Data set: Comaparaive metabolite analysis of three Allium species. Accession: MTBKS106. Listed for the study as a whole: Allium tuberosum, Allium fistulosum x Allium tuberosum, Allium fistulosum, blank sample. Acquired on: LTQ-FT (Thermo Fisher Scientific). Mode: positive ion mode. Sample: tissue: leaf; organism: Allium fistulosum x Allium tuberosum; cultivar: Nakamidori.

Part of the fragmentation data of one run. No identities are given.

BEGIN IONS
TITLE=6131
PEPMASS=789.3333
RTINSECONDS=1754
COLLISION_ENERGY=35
592.274 50
606.135 50
631.372 33
632.288 41
634.220 50
635.207 242
636.169 312
666.464 104
667.205 821
668.254 999
695.344 48
713.402 39
721.243 60
739.290 99
753.077 195
757.215 685
771.238 68
END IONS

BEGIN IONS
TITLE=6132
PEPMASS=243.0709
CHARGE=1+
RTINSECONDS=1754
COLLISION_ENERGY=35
169.162 70
183.046 58
184.994 100
187.092 105
197.074 188
199.124 125
200.158 174
202.054 445
207.053 83
210.984 57
213.262 94
215.044 68
216.242 70
224.983 999
226.097 286
229.016 116
233.856 105
234.893 248
END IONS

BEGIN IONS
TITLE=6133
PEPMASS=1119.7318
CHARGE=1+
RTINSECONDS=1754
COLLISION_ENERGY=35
500.376 135
534.072 309
564.009 238
590.105 293
665.132 999
740.432 311
755.087 173
794.511 304
864.134 589
936.753 173
957.369 236
985.716 125
1061.977 347
END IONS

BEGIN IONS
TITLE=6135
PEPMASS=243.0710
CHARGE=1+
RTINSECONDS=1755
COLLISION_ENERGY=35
141.865 57
157.096 64
183.161 142
197.097 161
199.190 330
200.238 74
201.217 223
202.065 503
207.142 192
209.064 74
211.145 147
214.994 246
219.927 72
221.025 84
225.006 999
226.248 47
227.068 154
235.211 329
END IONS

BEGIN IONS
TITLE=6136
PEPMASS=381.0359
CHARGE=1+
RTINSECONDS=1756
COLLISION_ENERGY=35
312.031 432
312.944 999
340.166 44
END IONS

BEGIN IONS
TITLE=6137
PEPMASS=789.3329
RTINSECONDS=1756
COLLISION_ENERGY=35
592.219 37
606.086 44
624.100 31
632.308 82
634.133 63
635.256 218
636.315 307
666.588 119
667.289 816
668.219 999
695.170 39
713.228 39
721.344 40
739.295 65
753.213 160
757.282 578
771.186 67
END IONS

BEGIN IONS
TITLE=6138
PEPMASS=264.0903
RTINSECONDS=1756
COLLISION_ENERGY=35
180.119 33
218.083 44
223.125 34
236.060 55
245.920 94
248.936 999
END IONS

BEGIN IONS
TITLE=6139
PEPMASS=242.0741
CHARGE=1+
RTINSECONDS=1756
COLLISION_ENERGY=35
164.046 83
169.176 91
176.168 134
181.210 101
183.994 167
186.083 154
196.058 160
197.927 93
201.028 431
201.924 156
203.815 306
206.164 325
214.069 376
221.155 406
224.172 999
225.161 312
233.115 160
235.200 306
END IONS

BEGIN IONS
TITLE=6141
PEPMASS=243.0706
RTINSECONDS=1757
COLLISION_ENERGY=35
147.069 170
167.923 116
172.126 136
199.105 999
202.073 656
204.894 104
207.164 134
212.115 110
214.980 154
217.247 87
221.955 95
222.869 88
225.208 942
226.184 100
227.158 299
229.882 128
233.852 591
235.120 441
END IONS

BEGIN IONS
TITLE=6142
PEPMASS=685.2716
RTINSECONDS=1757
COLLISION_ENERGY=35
323.092 35
394.098 174
490.239 62
518.061 999
END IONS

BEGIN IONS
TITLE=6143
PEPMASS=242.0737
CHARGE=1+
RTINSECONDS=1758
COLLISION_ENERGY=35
87.979 115
95.066 125
130.143 124
166.193 183
168.083 347
170.123 170
181.869 129
183.120 105
198.184 121
201.103 322
204.080 706
205.914 303
213.914 713
219.873 133
224.097 999
225.233 294
229.753 264
232.859 378
END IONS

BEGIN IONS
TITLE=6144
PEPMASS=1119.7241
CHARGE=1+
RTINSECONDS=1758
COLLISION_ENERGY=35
401.090 439
465.385 163
550.162 180
594.396 392
758.945 224
868.510 519
908.672 170
984.481 229
1013.771 239
1016.648 403
1023.694 999
1030.134 487
1031.277 392
1080.111 447
1087.490 381
1101.188 314
1103.692 225
1105.466 770
END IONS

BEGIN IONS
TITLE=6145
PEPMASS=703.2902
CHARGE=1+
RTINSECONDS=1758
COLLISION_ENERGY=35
201.137 57
233.108 67
265.152 48
325.091 331
342.125 34
492.183 999
518.113 73
684.635 32
685.240 437
END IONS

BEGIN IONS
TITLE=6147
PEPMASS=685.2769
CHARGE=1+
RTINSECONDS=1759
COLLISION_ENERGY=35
323.095 41
394.066 170
490.149 70
518.061 999
END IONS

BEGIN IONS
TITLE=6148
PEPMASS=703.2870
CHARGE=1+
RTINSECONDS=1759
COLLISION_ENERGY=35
201.145 58
265.272 33
293.244 34
325.166 415
342.188 48
368.248 41
492.236 999
518.158 147
685.146 445
END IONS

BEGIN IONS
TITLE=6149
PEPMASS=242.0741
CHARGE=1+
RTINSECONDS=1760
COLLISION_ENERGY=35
95.114 280
125.060 176
168.199 110
169.186 242
169.966 130
178.043 165
182.979 85
198.044 187
199.982 90
201.020 999
204.024 412
206.156 225
212.260 124
221.202 322
224.123 735
224.933 212
225.904 86
234.870 218
END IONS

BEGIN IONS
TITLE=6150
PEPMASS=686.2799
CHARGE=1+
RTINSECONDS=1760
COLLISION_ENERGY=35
323.160 41
394.098 161
395.224 118
490.176 32
491.174 57
518.143 735
519.118 999
END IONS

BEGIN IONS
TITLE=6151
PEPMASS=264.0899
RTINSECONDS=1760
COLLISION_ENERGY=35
235.932 40
246.253 44
249.020 999
END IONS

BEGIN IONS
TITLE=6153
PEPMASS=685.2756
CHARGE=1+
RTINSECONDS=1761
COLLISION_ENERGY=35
323.116 37
394.090 147
490.080 54
518.085 999
END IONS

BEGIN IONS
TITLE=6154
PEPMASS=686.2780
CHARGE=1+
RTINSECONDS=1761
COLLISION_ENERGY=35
323.071 30
394.117 116
395.115 110
490.138 32
491.216 52
518.129 569
519.099 999
END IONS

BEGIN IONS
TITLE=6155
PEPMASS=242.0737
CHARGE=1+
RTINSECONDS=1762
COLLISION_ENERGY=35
135.013 223
157.011 103
168.053 201
170.005 363
171.021 143
172.164 206
183.856 113
195.089 156
198.138 190
204.103 564
206.204 314
212.248 210
219.053 222
224.148 999
225.102 165
227.855 166
232.749 260
234.066 130
END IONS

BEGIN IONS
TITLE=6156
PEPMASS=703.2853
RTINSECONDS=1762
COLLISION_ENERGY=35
233.159 36
265.204 45
325.162 332
342.230 40
368.079 36
492.119 999
518.143 60
685.264 331
END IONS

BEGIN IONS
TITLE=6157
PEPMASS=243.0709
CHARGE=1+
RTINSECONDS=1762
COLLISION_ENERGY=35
158.177 109
159.078 94
160.901 114
165.094 60
172.094 41
173.192 114
184.909 55
194.791 83
196.192 46
199.048 999
202.095 442
204.986 108
210.977 56
212.063 46
213.196 42
215.191 139
220.015 166
239.117 51
END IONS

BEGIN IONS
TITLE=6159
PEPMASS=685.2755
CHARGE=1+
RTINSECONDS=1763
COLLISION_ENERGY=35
323.071 38
394.114 155
490.194 58
518.070 999
END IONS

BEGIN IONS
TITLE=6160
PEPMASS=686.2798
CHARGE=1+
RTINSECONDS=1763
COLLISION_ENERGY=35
394.050 117
395.114 132
490.135 33
491.262 51
518.084 475
519.089 999
END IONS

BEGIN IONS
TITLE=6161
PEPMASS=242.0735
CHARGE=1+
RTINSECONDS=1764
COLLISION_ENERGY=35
105.130 159
123.154 63
162.043 52
167.084 130
173.885 82
176.117 128
179.046 71
183.949 142
201.073 874
204.018 159
206.155 462
212.135 179
213.258 65
214.156 397
224.233 999
226.190 70
229.850 103
238.948 113
END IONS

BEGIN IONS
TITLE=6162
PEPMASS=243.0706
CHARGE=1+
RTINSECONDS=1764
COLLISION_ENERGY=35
88.058 74
101.967 275
129.042 52
130.160 61
153.061 52
158.035 90
173.170 115
186.024 78
187.018 42
188.178 38
199.031 843
200.197 41
201.864 829
211.162 50
222.004 304
225.153 999
233.844 191
234.869 260
END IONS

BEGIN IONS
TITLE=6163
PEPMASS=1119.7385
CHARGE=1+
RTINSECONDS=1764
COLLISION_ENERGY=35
587.376 143
662.445 271
679.006 461
738.347 125
795.766 776
800.872 107
813.509 250
857.493 225
921.177 416
926.884 473
1044.711 999
1065.252 302
1078.296 172
1083.518 180
1086.865 681
1101.158 173
1102.649 236
1108.793 234
END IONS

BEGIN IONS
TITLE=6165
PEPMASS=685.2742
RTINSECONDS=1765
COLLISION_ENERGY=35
323.167 43
394.243 178
490.172 57
518.179 999
END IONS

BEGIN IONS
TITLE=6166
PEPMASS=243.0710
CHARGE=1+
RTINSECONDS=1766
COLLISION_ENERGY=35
120.848 47
130.153 147
137.971 77
145.140 41
170.860 37
173.086 200
193.097 39
197.067 75
199.037 385
202.001 491
207.000 64
210.996 55
215.084 104
219.927 45
222.219 201
225.154 999
226.217 216
233.919 53
END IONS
